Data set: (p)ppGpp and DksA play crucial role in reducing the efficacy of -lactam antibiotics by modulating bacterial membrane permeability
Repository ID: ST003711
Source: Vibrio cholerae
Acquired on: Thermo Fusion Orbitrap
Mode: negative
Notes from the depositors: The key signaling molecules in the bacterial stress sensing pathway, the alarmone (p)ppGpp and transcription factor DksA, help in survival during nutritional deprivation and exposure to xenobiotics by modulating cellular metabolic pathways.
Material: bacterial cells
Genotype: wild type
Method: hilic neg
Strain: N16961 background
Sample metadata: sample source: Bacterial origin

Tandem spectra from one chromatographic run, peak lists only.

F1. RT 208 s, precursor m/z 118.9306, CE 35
```text
59.014(1000)
```

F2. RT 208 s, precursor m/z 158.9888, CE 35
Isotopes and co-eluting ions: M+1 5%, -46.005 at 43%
```text
53.062(16)
59.014(1000)
60.017(26)
61.018(52)
99.925(18)
116.928(39)
```

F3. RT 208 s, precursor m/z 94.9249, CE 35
```text
51.408(706)
55.446(745)
61.595(697)
63.174(1000)
67.740(730)
74.225(673)
92.055(713)
```

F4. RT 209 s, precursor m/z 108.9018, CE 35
```text
50.923(949)
54.201(798)
58.748(982)
60.238(845)
69.702(887)
78.061(926)
89.772(859)
92.311(808)
97.887(1000)
```

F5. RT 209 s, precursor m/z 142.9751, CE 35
```text
50.940(12)
52.619(13)
59.014(1000)
96.320(13)
96.606(14)
121.281(13)
139.708(13)
```

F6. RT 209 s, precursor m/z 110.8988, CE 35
```text
52.289(1000)
67.861(816)
73.586(948)
73.853(847)
75.726(846)
77.304(894)
```

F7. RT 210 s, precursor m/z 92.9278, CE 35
```text
50.995(437)
57.698(541)
59.013(540)
64.410(534)
65.014(1000)
73.387(444)
77.673(606)
```

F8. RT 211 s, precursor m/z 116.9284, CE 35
```text
59.013(11)
73.029(1000)
99.008(72)
99.925(44)
116.928(25)
```

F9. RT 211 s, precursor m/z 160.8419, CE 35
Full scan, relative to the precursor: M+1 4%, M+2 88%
```text
59.013(467)
61.988(391)
66.065(366)
88.947(349)
116.928(645)
160.842(1000)
```

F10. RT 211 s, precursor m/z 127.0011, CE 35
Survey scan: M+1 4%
```text
54.951(93)
59.013(1000)
89.104(95)
107.863(98)
```

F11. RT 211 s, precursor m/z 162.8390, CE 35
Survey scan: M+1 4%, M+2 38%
```text
57.975(365)
61.988(600)
85.910(303)
95.075(318)
100.894(324)
162.839(1000)
```

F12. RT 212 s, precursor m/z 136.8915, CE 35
```text
61.988(219)
93.034(231)
93.046(152)
99.925(317)
134.022(175)
136.891(1000)
```

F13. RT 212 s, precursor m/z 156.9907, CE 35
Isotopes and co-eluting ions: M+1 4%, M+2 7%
```text
59.014(1000)
```

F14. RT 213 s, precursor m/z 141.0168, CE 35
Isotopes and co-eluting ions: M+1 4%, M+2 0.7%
```text
59.014(1000)
115.989(10)
125.001(11)
```

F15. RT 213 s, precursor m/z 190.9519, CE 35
```text
59.013(63)
73.029(858)
117.019(1000)
137.093(49)
```

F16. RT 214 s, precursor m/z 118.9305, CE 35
```text
59.014(1000)
```

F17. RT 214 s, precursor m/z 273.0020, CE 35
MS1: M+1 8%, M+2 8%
```text
73.029(534)
99.008(75)
116.928(92)
117.019(1000)
```

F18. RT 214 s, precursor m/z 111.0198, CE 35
```text
53.378(1000)
67.996(780)
74.968(765)
75.464(905)
```

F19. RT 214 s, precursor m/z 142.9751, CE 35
```text
59.014(1000)
72.045(17)
141.042(12)
```

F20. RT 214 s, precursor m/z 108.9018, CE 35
```text
54.450(858)
56.556(909)
72.662(902)
80.805(915)
81.616(1000)
88.339(960)
100.053(891)
```

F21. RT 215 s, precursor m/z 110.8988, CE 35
```text
52.733(833)
53.545(753)
55.567(813)
63.117(805)
63.910(1000)
69.586(845)
102.433(772)
107.741(794)
```

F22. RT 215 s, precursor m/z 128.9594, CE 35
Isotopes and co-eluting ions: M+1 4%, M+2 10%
```text
50.383(901)
60.102(870)
70.273(892)
74.651(1000)
94.170(875)
```

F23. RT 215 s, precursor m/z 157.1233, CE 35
```text
59.014(1000)
```

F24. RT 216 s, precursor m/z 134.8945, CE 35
```text
92.025(106)
99.925(441)
107.036(203)
134.894(1000)
```

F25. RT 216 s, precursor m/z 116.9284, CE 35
```text
73.029(1000)
99.008(72)
99.925(30)
116.928(19)
```

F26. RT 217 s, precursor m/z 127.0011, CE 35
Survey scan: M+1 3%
```text
59.013(1000)
65.057(85)
109.977(94)
120.115(92)
```

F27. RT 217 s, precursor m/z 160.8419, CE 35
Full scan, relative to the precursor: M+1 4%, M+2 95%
```text
59.013(689)
86.979(389)
116.928(394)
127.044(351)
130.008(393)
160.842(1000)
```

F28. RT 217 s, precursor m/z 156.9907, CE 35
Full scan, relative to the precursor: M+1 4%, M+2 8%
```text
59.014(1000)
```

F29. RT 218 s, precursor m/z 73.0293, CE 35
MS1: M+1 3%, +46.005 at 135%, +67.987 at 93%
```text
72.339(339)
73.029(1000)
```

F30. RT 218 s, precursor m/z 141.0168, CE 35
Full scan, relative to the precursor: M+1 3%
```text
59.014(1000)
```

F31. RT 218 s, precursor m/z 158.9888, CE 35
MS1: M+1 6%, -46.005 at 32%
```text
59.014(1000)
60.017(22)
61.018(45)
89.021(16)
114.873(17)
116.928(17)
133.983(16)
152.887(18)
```

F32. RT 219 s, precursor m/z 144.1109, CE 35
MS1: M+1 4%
```text
53.972(431)
59.013(446)
74.917(383)
144.110(1000)
```

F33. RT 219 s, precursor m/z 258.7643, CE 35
```text
72.059(143)
108.902(1000)
110.899(933)
117.019(183)
151.161(176)
199.171(208)
206.801(155)
221.843(218)
234.963(160)
```

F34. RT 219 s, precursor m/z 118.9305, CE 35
```text
59.014(1000)
```

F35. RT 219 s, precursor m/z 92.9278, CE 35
```text
64.009(333)
64.923(341)
65.014(1000)
77.979(313)
```

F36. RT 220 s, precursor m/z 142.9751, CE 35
```text
53.103(12)
55.108(13)
59.014(1000)
60.273(14)
74.094(13)
84.861(12)
88.652(13)
90.743(13)
136.669(12)
```

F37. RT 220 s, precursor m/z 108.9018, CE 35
```text
84.087(899)
89.008(804)
94.063(830)
108.902(1000)
```

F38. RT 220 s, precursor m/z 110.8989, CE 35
```text
66.371(940)
69.597(833)
69.866(848)
83.013(1000)
```

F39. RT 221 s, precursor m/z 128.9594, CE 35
```text
61.960(1000)
65.971(756)
86.113(815)
```

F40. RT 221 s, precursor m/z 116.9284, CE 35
```text
59.013(15)
73.029(1000)
99.008(80)
99.925(65)
116.928(44)
```

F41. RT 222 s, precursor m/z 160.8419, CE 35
```text
59.013(682)
70.939(286)
72.929(311)
116.928(604)
160.841(1000)
```

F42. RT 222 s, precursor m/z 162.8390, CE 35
```text
61.988(556)
72.796(257)
74.600(260)
78.730(313)
79.613(299)
86.277(316)
90.346(273)
91.850(291)
97.752(287)
124.235(312)
138.346(333)
162.838(1000)
```

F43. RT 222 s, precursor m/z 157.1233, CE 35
```text
59.014(1000)
```

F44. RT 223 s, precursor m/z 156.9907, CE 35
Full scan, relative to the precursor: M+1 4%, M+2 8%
```text
59.014(1000)
```

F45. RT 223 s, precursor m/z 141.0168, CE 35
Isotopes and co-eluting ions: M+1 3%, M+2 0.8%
```text
59.014(1000)
79.083(10)
90.845(11)
95.680(10)
109.399(11)
```

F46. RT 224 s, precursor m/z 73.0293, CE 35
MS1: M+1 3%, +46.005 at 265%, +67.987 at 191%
```text
59.931(1000)
```

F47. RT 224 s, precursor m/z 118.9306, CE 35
```text
59.014(1000)
```

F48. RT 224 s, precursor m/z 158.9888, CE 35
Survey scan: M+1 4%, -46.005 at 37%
```text
57.050(16)
59.014(1000)
59.951(17)
61.018(45)
101.080(16)
116.928(40)
```

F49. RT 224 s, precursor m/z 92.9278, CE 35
```text
53.915(493)
59.072(626)
64.883(637)
65.014(1000)
84.106(553)
86.070(565)
```

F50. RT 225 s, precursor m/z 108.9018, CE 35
```text
50.165(799)
65.981(876)
71.853(952)
77.479(890)
97.317(880)
98.518(910)
103.836(843)
108.902(1000)
```

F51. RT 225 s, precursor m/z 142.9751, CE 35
```text
51.041(12)
59.014(1000)
72.943(14)
```

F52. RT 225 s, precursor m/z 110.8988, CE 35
```text
54.293(903)
72.399(916)
72.423(907)
75.666(890)
88.556(955)
91.959(1000)
```

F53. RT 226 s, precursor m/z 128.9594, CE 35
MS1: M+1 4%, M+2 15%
```text
59.698(1000)
68.751(842)
108.207(943)
```

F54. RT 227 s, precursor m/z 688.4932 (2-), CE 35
```text
79.331(23)
92.927(31)
94.924(20)
108.902(18)
118.127(19)
174.755(17)
253.217(1000)
254.220(69)
255.233(399)
256.236(24)
268.748(18)
281.248(21)
319.907(19)
326.603(18)
452.277(27)
577.763(18)
688.491(372)
1006.761(19)
```

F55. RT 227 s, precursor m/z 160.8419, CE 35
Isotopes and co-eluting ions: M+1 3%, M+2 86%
```text
54.953(187)
59.013(381)
116.928(424)
150.831(232)
154.917(212)
160.841(1000)
```

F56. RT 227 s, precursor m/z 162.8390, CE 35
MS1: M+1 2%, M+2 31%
```text
61.988(1000)
86.085(185)
117.068(210)
162.839(883)
```

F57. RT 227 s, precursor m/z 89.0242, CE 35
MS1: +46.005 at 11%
```text
50.929(240)
53.223(222)
57.883(274)
63.119(235)
70.346(239)
72.037(225)
87.445(217)
89.024(1000)
```

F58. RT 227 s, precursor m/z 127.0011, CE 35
```text
59.014(1000)
60.427(89)
61.417(95)
79.743(80)
80.225(86)
97.906(82)
99.397(99)
```

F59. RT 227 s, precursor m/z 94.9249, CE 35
```text
53.857(839)
59.507(1000)
60.851(963)
67.177(947)
69.911(869)
94.924(843)
```

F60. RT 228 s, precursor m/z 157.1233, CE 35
```text
59.014(1000)
```

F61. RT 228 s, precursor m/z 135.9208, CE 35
```text
56.216(117)
61.988(1000)
66.133(112)
80.263(113)
99.925(177)
105.440(120)
112.996(112)
```

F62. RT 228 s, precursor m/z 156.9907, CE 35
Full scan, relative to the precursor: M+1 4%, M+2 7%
```text
59.014(1000)
```

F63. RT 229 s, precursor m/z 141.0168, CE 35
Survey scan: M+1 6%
```text
59.014(1000)
69.148(11)
93.462(11)
94.157(11)
```

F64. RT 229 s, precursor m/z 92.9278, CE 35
```text
59.013(1000)
59.061(578)
65.014(884)
65.998(732)
73.008(588)
```

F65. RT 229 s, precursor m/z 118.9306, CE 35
```text
59.014(1000)
```

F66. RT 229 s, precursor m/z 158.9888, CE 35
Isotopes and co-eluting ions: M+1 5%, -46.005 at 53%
```text
59.014(1000)
60.017(24)
60.040(17)
61.018(28)
74.991(17)
```

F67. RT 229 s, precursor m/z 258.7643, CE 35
```text
66.010(108)
95.088(113)
108.901(1000)
110.899(823)
177.835(117)
199.169(120)
205.768(166)
220.845(113)
```

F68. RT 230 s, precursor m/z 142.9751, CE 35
```text
59.014(1000)
98.066(15)
116.036(17)
136.092(18)
```

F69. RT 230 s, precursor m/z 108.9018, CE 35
```text
52.192(944)
53.545(845)
53.882(902)
59.620(957)
78.975(911)
79.210(885)
84.558(903)
97.536(1000)
106.603(965)
108.902(931)
```

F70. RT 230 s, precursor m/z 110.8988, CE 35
```text
59.903(764)
61.010(876)
71.970(753)
91.013(802)
108.095(1000)
```

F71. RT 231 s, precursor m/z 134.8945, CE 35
```text
59.013(119)
99.925(439)
107.036(173)
107.050(97)
134.894(1000)
```

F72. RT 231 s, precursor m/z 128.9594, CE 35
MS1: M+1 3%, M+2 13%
```text
52.593(1000)
62.444(888)
92.965(898)
93.918(905)
95.189(805)
108.295(851)
108.332(966)
119.985(839)
```

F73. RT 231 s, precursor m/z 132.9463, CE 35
```text
59.013(1000)
66.050(248)
102.853(256)
```

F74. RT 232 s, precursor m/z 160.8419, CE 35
```text
58.994(212)
59.013(272)
91.045(229)
116.928(311)
160.842(1000)
```
